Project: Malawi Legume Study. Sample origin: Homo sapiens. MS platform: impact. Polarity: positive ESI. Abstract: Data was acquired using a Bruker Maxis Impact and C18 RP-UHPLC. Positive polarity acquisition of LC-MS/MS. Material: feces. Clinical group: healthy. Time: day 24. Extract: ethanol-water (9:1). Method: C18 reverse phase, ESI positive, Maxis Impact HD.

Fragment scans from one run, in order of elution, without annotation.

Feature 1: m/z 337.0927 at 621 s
strong (>30%): 126.0207 132.9872 169.0345 198.0876 266.9852 268.9950 269.0731 335.2000 335.3409
medium (5-30%): 135.0029 205.0420 266.9536 297.1338 335.1439

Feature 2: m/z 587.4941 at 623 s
strong (>30%): 124.0510 200.9501 202.9643 213.1205 216.9229 226.9539 245.0947 284.9117 315.1920 448.9022 504.9643 583.9570 584.9003 585.9736

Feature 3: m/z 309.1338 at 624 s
strong (>30%): 309.1318
medium (5-30%): 174.9406 175.0327 226.9208 240.0579 240.9629 241.0338 243.9399 251.0585 269.0150 307.1048 307.1760
weak (<5%): 125.0226 241.0868

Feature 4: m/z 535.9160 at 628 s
strong (>30%): 282.2799
medium (5-30%): 90.9720 130.9708 135.0051 195.9769 275.0723 281.2952 283.2852 299.3090 300.2984 320.9809 476.1410 499.2928 533.3167

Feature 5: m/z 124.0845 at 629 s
strong (>30%): 124.0865
weak (<5%): 79.0535 82.0656 83.0449 83.0593 84.0420 84.0611 94.0620

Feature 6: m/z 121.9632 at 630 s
strong (>30%): 121.9645
medium (5-30%): 122.0718 122.0969
